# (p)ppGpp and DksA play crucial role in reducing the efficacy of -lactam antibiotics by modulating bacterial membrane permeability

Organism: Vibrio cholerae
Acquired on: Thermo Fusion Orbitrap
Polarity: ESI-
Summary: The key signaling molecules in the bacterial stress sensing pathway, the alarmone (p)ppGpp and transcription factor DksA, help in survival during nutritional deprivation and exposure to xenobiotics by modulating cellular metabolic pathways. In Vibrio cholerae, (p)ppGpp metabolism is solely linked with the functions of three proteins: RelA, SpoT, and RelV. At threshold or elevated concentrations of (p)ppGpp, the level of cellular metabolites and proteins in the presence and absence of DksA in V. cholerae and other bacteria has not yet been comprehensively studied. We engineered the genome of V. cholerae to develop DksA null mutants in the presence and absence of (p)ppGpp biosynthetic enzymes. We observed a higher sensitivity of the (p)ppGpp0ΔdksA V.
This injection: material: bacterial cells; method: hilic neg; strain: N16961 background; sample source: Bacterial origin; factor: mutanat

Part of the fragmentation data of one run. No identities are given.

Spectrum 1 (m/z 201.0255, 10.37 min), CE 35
m_z <- c(52.045, 59.013, 63.049, 92.905, 102.860)
int <- c(108, 1000, 109, 96, 129)

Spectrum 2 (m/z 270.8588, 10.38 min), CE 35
m_z <- c(59.013, 120.866, 239.035)
int <- c(1000, 881, 962)

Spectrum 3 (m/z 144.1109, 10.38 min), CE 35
m_z <- c(59.013, 63.971, 66.980, 85.009, 96.988, 124.957)
int <- c(1000, 613, 650, 671, 788, 774)

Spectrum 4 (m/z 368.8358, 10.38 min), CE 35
m_z <- c(65.001, 79.930, 107.147, 113.050, 116.972, 137.043, 168.815, 285.001, 320.292, 356.716)
int <- c(803, 839, 773, 785, 901, 928, 888, 1000, 908, 822)

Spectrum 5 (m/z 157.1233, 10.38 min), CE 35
m_z <- c(59.014)
int <- c(1000)

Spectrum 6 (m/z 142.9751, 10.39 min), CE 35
m_z <- c(59.014, 99.006)
int <- c(1000, 30)

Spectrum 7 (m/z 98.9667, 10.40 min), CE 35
m_z <- c(59.013, 59.909, 60.993, 70.013)
int <- c(751, 410, 1000, 337)

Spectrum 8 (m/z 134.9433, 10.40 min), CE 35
m_z <- c(50.974, 59.013, 59.067, 92.025, 99.926)
int <- c(500, 1000, 408, 471, 666)

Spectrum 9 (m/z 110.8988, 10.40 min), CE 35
m_z <- c(77.968, 100.027, 101.134)
int <- c(832, 761, 1000)

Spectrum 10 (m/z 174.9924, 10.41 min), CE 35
m_z <- c(51.175, 52.402, 53.299, 57.929, 59.014, 60.551)
int <- c(194, 183, 173, 157, 1000, 172)

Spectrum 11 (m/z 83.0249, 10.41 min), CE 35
m_z <- c(67.725, 68.237, 74.755, 79.722, 83.024)
int <- c(637, 658, 639, 597, 1000)

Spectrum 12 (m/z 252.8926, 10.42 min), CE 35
m_z <- c(59.013, 70.883, 73.966, 84.089, 144.039, 150.012, 183.046, 206.031, 209.206, 234.730)
int <- c(1000, 545, 537, 577, 558, 759, 504, 463, 471, 541)

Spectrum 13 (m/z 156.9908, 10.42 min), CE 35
m_z <- c(59.014)
int <- c(1000)

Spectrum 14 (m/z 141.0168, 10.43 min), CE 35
m_z <- c(59.014)
int <- c(1000)

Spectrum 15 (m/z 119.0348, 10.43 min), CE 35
m_z <- c(59.014)
int <- c(1000)

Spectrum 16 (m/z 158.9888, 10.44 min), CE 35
m_z <- c(59.014, 60.017, 61.018)
int <- c(1000, 42, 34)

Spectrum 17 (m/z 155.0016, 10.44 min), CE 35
m_z <- c(59.014)
int <- c(1000)

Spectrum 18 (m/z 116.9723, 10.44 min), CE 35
m_z <- c(57.898, 59.013, 73.029, 76.073, 80.985)
int <- c(361, 1000, 580, 482, 481)

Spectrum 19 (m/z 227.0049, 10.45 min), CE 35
m_z <- c(59.014, 82.017, 148.973, 166.983)
int <- c(1000, 53, 125, 195)

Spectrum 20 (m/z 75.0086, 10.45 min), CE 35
m_z <- c(54.561, 55.481, 56.288, 58.893, 60.418, 66.060, 69.998)
int <- c(875, 1000, 954, 925, 826, 897, 907)

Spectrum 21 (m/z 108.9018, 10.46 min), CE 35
m_z <- c(55.447, 56.516, 89.099, 89.962, 95.689, 99.051, 104.388)
int <- c(961, 820, 763, 903, 801, 1000, 705)

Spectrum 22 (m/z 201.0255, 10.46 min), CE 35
m_z <- c(51.410, 51.908, 52.201, 53.308, 59.014, 67.062, 70.142, 79.329, 81.501, 126.499, 173.555, 174.714)
int <- c(135, 121, 143, 140, 1000, 136, 159, 145, 153, 143, 255, 132)

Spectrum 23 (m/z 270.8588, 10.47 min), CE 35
m_z <- c(59.013, 66.888, 129.141, 171.031, 201.937)
int <- c(1000, 612, 664, 750, 679)

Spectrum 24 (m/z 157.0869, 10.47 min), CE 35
m_z <- c(59.014)
int <- c(1000)

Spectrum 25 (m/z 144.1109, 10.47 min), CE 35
m_z <- c(59.013, 61.988, 96.983)
int <- c(506, 1000, 433)

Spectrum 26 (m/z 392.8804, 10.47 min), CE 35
m_z <- c(53.936, 59.013, 87.931, 156.990, 211.901, 357.902)
int <- c(153, 1000, 237, 293, 178, 162)

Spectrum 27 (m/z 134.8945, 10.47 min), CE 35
m_z <- c(59.013, 99.925, 107.036, 134.894)
int <- c(1000, 968, 375, 781)

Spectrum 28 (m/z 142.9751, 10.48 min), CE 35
m_z <- c(59.014, 80.916, 88.076, 117.900)
int <- c(1000, 53, 33, 34)

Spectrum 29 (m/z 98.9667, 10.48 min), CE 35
m_z <- c(58.122, 59.013, 60.288, 60.993, 89.048)
int <- c(245, 799, 255, 1000, 253)

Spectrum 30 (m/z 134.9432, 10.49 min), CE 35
m_z <- c(59.013, 63.032)
int <- c(1000, 502)
